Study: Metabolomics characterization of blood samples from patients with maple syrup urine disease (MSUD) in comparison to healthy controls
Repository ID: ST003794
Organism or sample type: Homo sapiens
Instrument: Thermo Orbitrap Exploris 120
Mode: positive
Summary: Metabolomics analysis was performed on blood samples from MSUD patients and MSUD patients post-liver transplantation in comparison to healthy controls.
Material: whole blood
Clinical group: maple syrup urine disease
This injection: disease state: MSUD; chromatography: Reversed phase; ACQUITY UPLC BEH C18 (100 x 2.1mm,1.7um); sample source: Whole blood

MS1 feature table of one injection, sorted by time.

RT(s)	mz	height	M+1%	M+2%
142	470.852	1.1e5	-	-
143	622.372	1.4e5	-	-
143	773.553	5.5e5	-	-
143	341.266	4.1e5	20	-
143	297.240	1.1e5	-	-
143	336.311	6.9e5	-	-
143	319.284	3.1e5	-	-
143	666.435	1.3e5	-	-
143	448.363	1.3e5	-	-
143	420.332	1.3e5	-	-
143	385.351	1.1e5	-	-
144	470.350	1.7e5	-	-
144	398.363	6.0e5	30	-
144	578.346	2.1e5	-	-
144	613.182	1.2e5	-	-
144	448.337	1.6e5	-	-
144	646.408	1.5e5	-	-
145	409.201	2.6e5	-	-
145	478.410	1.3e5	-	-
145	604.361	1.3e5	-	-
145	554.176	8.7e5	44	-
145	610.184	8.3e5	-	-
145	450.379	4.8e5	26	-
145	582.207	3.3e5	49	-
145	746.563	3.0e5	-	-
145	559.132	1.6e5	-	-
145	790.590	1.5e5	30	-
145	575.105	1.4e5	39	-
146	377.229	1.5e6	19	9
146	371.101	2.6e5	-	-
146	226.951	2.4e5	-	-
146	399.211	2.4e5	-	-
146	431.183	1.1e5	-	-
146	747.566	1.3e5	-	-
146	658.510	7.9e5	35	9
146	775.568	4.6e5	-	-
146	702.537	4.2e5	48	16
146	556.172	2.2e5	33	-
146	637.427	1.9e5	-	-
146	415.357	1.3e5	-	-
147	772.549	1.2e6	-	-
147	614.484	1.2e6	33	9
147	818.591	5.6e5	49	-
147	622.408	2.7e5	-	-
147	778.537	1.9e5	51	-
147	545.341	1.8e5	-	-
147	158.964	1.5e5	-	-
147	620.393	1.4e5	-	-
147	839.561	1.2e5	-	-
147	830.569	3.9e5	-	-
147	239.149	1.3e5	-	-
147	88.112	1.5e6	-	-
147	820.548	1.4e5	53	-
147	794.531	5.7e5	50	-
147	744.555	2.4e5	47	-
147	838.558	2.1e5	-	-
148	510.437	5.9e5	29	-
148	544.338	5.5e5	-	-
148	636.424	5.5e5	-	-
148	766.539	3.6e5	-	-
148	86.953	3.0e5	-	-
148	531.387	2.9e5	33	-
148	658.406	2.9e5	-	-
148	612.181	2.8e5	-	-
148	831.573	2.4e5	-	-
148	822.563	2.0e5	48	-
148	644.391	1.5e5	46	-
148	503.335	1.5e5	-	-
148	459.308	1.3e5	-	-
148	422.384	1.4e6	25	-
148	466.410	1.2e6	27	5
148	399.308	1.1e6	23	-
148	377.326	9.1e5	26	-
148	487.361	7.9e5	28	-
148	809.589	5.7e5	-	-
148	840.573	4.4e5	49	-
148	480.309	3.4e5	28	-
148	421.352	2.1e5	-	-
148	554.463	1.9e5	33	-
148	575.413	1.6e5	30	-
148	606.377	1.5e5	45	-
148	767.578	1.5e5	-	-
148	87.064	1.4e5	-	-
148	872.539	1.2e5	-	-
148	792.593	1.1e5	-	-
148	378.358	1.3e6	-	-
148	333.300	5.3e5	26	-
148	151.096	3.0e5	-	-
148	371.256	1.1e5	-	-
148	355.282	7.5e5	21	-
149	195.123	3.8e5	-	-
149	297.290	1.7e5	-	-
149	808.586	1.1e6	-	-
149	611.185	4.8e5	-	-
149	800.581	3.2e5	-	-
149	454.293	3.1e5	-	-
149	379.361	3.1e5	-	-
149	360.257	3.0e5	22	-
149	766.575	2.8e5	-	-
149	767.542	1.6e5	-	-
149	660.424	1.3e5	-	-
149	758.534	1.2e5	-	-
149	125.071	1.1e5	-	-
149	672.423	4.6e5	45	-
150	354.337	1.4e5	-	-
150	774.565	9.4e5	-	-
150	650.440	9.0e5	39	9
150	740.523	3.8e5	48	-
150	662.440	1.2e5	41	-
151	386.272	1.2e5	-	-
153	83.061	6.1e5	-	-
153	99.056	5.1e5	-	-
153	128.118	3.9e5	-	-
153	111.092	2.3e5	-	-
153	113.108	1.3e5	-	-
153	154.990	1.9e5	-	-
154	110.020	9.3e5	-	-
154	141.959	1.9e5	-	-
154	510.356	1.7e5	-	-
154	673.529	1.5e5	-	-
154	98.512	3.7e5	-	-
154	676.547	1.7e5	-	-
154	716.553	1.3e5	-	-
154	429.373	1.3e5	43	-
154	182.985	5.9e5	-	-
154	628.500	2.9e5	-	-
154	342.278	1.2e5	-	-
154	561.413	1.1e5	-	-
154	521.420	1.5e5	42	-
155	480.426	2.4e5	-	-
155	672.526	2.1e5	-	-
155	501.376	1.1e5	-	-
156	584.474	4.1e5	34	-
156	497.424	2.5e5	21	-
156	469.389	1.6e5	-	-
156	540.447	6.0e5	32	-
156	629.503	1.3e5	-	-
156	457.350	4.3e5	25	-
156	89.507	1.5e5	-	-
156	432.347	1.3e5	-	-
156	496.421	9.1e5	-	-
156	436.400	6.9e5	25	-
156	676.455	1.2e5	-	-
157	413.324	4.5e5	22	-
157	392.373	8.1e5	23	-
157	347.316	2.3e5	24	-
157	364.342	1.0e6	21	-
157	391.342	4.0e5	25	-
157	369.297	3.6e5	23	-
158	115.123	2.3e5	-	-
159	679.364	1.6e5	43	-
160	643.293	2.3e5	42	-
160	666.369	1.2e6	40	8
160	701.560	5.6e5	46	-
160	675.544	4.1e5	-	-
160	622.408	3.2e5	37	-
160	621.311	2.3e5	36	-
160	664.419	1.9e5	-	-
160	792.553	1.9e5	-	-
160	482.361	1.7e5	29	-
160	608.393	1.2e5	-	-
161	207.159	2.7e5	-	-
161	664.353	1.1e5	36	-
161	638.337	6.8e5	44	7
161	628.195	3.5e5	59	41
161	563.429	1.1e5	33	-
161	680.481	5.9e5	-	-
161	796.547	5.8e5	51	-
161	796.526	4.8e5	45	17
161	754.537	3.6e5	42	-
161	798.564	3.6e5	48	-
161	794.531	3.3e5	56	-
161	672.422	3.2e5	36	-
161	86.729	2.6e5	-	-
161	251.185	2.2e5	-	-
161	723.542	1.7e5	39	34
161	686.439	1.5e5	-	-
161	750.544	1.4e5	53	-
161	697.526	1.4e5	31	-
161	778.537	1.4e5	-	-
161	508.376	1.4e5	-	-
161	686.401	1.1e5	43	37
161	86.840	1.1e5	-	-
162	644.390	2.4e5	33	-
162	850.252	2.1e5	75	51
162	816.623	1.9e5	56	-
162	824.579	1.7e5	63	-
162	823.567	1.2e5	-	-
162	504.343	1.1e5	-	-
162	828.554	2.4e5	50	-
162	236.168	1.5e5	-	-
163	721.508	1.1e5	-	-
163	681.484	2.7e5	24	-
163	708.512	8.7e5	-	-
163	663.454	3.8e5	55	-
163	776.581	3.7e5	50	-
163	761.579	2.6e5	-	-
163	685.436	2.2e5	-	-
163	822.563	1.9e5	-	-
163	706.539	1.1e5	-	-
163	409.331	1.1e5	-	-
165	84.286	6.2e5	-	-
165	732.555	5.6e5	47	-
165	709.515	4.4e5	25	-
165	84.398	2.8e5	-	-
165	802.596	2.2e5	63	-
165	802.537	1.4e5	-	-
165	764.523	1.4e5	50	-
166	310.310	4.1e5	23	-
167	88.076	2.7e5	-	-
167	336.326	2.2e5	-	-
167	564.197	1.1e5	42	30
167	284.295	1.5e6	-	-
168	285.298	2.7e5	13	-
168	101.071	1.5e6	-	-
170	84.286	4.6e5	-	-
171	760.576	1.4e6	-	-
171	524.371	1.1e6	28	5
171	388.288	2.7e5	25	-
171	344.262	2.1e5	26	-
172	801.584	1.6e5	-	-
172	834.603	1.4e5	-	-
172	391.284	1.2e5	28	-
173	69.045	8.7e5	-	-
173	123.092	1.8e5	-	-
175	101.071	1.4e6	-	-
176	101.071	1.4e6	-	-
176	67.042	1.3e5	-	-
178	770.062	1.9e5	-	-
180	678.471	1.2e5	-	-
182	128.118	1.6e5	-	-
182	97.076	1.3e5	-	-
183	80.037	4.9e5	-	-
183	82.053	1.3e5	-	-
184	794.606	1.7e5	-	-
185	184.986	4.8e5	-	-
185	786.592	2.7e5	-	-
185	131.162	1.8e5	-	-
186	207.124	2.0e5	-	-
187	116.144	5.6e5	-	-
188	79.029	1.4e5	-	-
188	367.336	1.5e5	-	-
189	184.986	5.1e5	-	-
189	182.985	2.0e5	-	-
189	110.020	1.9e5	-	-
190	385.347	1.6e5	33	-
190	619.491	1.2e5	-	-
190	401.341	1.0e6	25	6
190	184.986	5.4e5	-	-
191	84.286	3.9e5	-	-
193	199.126	1.3e5	-	-
193	69.045	9.2e5	-	-
194	84.286	3.7e5	-	-
195	102.092	1.2e5	-	-
196	789.547	2.1e5	-	-
198	99.056	3.4e5	-	-
198	83.061	2.0e5	-	-
198	123.079	1.7e5	-	-
198	97.076	1.4e5	-	-
198	113.071	1.3e5	-	-
198	116.144	4.6e5	-	-
199	84.286	3.8e5	-	-
200	84.286	3.8e5	-	-
200	790.558	1.7e5	46	-
200	731.542	1.2e5	-	-
201	118.123	2.5e5	-	-
202	171.186	6.3e5	-	-
202	86.097	9.8e5	-	-
203	118.123	3.3e5	-	-
204	86.097	1.2e6	4	-
204	252.217	2.1e5	-	-
205	90.977	7.7e5	-	-
206	147.984	1.2e5	-	-
207	158.964	7.7e5	-	-
207	816.623	4.0e5	-	-
207	121.966	2.0e5	-	-
207	86.097	1.3e6	-	-
208	183.038	1.1e5	-	-
208	158.964	9.0e5	-	-
208	103.956	1.1e5	-	-
208	201.233	1.7e5	-	-
209	118.123	4.3e5	-	-
209	125.090	3.2e5	-	-
209	88.112	1.5e6	-	-
210	215.125	3.0e5	-	-
210	158.964	1.3e6	-	-
210	83.061	5.8e5	-	-
210	116.107	4.2e5	-	-
210	97.076	3.5e5	-	-
210	87.092	3.1e5	-	-
210	111.092	2.4e5	-	-
210	128.118	2.2e5	-	-
210	190.957	1.7e5	-	-
210	123.079	1.6e5	-	-
210	169.170	1.2e6	-	-
210	315.178	1.1e5	-	-
211	173.201	7.4e5	-	-
211	188.958	1.8e5	-	-
211	229.141	9.6e5	-	-
211	167.154	7.6e5	12	-
211	143.154	4.1e5	11	-
211	273.167	4.4e5	-	-
211	170.173	1.6e5	-	-
211	128.144	1.2e5	-	-
212	83.061	4.2e5	-	-
212	97.076	3.3e5	-	-
212	113.108	2.7e5	-	-
212	111.092	2.4e5	-	-
212	87.092	2.2e5	-	-
212	72.081	1.8e5	-	-
212	123.080	1.6e5	-	-
212	326.877	4.9e5	12	-
213	169.170	1.4e6	-	-
213	141.139	1.8e5	-	-
213	530.839	1.2e5	-	-
213	232.985	1.1e5	-	-
213	425.215	5.3e5	23	-
213	227.955	1.7e5	-	-
213	462.852	1.6e5	-	-
213	210.196	1.1e5	-	-
213	231.124	1.1e5	-	-
213	165.113	6.4e5	10	6
213	122.097	1.4e5	-	-
213	83.061	6.5e5	-	-
213	87.092	3.8e5	-	-
213	97.076	3.7e5	-	-
213	111.092	3.2e5	-	-
213	128.118	3.1e5	-	-
213	110.071	3.1e5	-	-
213	99.056	3.0e5	-	-
213	82.048	1.3e5	-	-
214	265.177	4.8e5	15	-
214	242.925	5.9e5	-	-
214	294.939	6.0e5	-	-
215	158.964	1.3e6	-	-
215	362.926	9.3e5	-	-
215	272.151	2.8e5	12	-
215	378.900	1.8e5	-	-
215	782.062	2.1e5	-	-
215	916.526	1.4e5	-	-
215	310.913	1.1e5	-	-
215	430.914	7.8e5	-	-
215	498.901	3.9e5	8	-
215	872.539	3.1e5	52	-
215	566.889	2.3e5	-	-
215	108.081	2.0e5	-	-
215	240.181	1.9e5	-	-
215	634.876	1.2e5	-	-
216	217.105	6.9e5	9	-
216	84.286	4.6e5	-	-
216	158.096	2.8e5	-	-
216	114.092	2.7e5	-	-
216	173.078	2.7e5	-	-
216	794.061	2.2e5	-	-
216	194.118	2.2e5	-	-
216	772.274	1.7e5	74	47
216	874.555	1.6e5	-	-
216	446.888	1.5e5	-	-
216	805.054	1.3e5	-	-
216	792.552	4.1e5	78	-
216	230.140	4.0e5	-	-
216	796.526	3.7e5	54	-
216	832.585	3.2e5	-	-
216	781.053	3.0e5	-	-
216	830.570	2.9e5	54	-
216	840.623	1.8e5	-	-
216	806.061	1.5e5	68	-
216	783.070	1.2e5	-	-
216	808.587	1.2e6	63	-
216	69.045	9.0e5	-	-
216	195.123	3.6e5	-	-
216	125.071	2.8e5	-	-
216	167.093	2.0e5	-	-
216	817.626	1.9e5	-	-
216	94.065	1.3e5	-	-
217	794.568	3.2e5	50	-
217	746.571	2.1e5	-	-
217	776.581	1.3e6	48	-
217	750.544	1.3e6	43	-
217	724.528	1.2e6	40	-
217	730.539	1.1e6	46	-
217	800.581	1.0e6	51	-
217	802.596	1.0e6	46	17
217	812.542	9.9e5	51	-
217	84.398	9.1e5	-	-
217	673.528	8.8e5	47	-
217	622.408	8.5e5	-	-
217	816.539	8.4e5	38	-
217	814.523	7.6e5	47	-
217	856.567	7.5e5	-	-
217	798.529	7.4e5	44	-
217	647.513	7.2e5	-	-
217	834.584	7.0e5	-	-
217	768.590	6.9e5	57	-
217	772.511	6.9e5	43	-
217	650.440	6.8e5	30	-
217	580.361	6.6e5	-	-
217	86.953	6.5e5	-	-
217	738.507	6.3e5	55	-
217	800.544	6.2e5	47	28
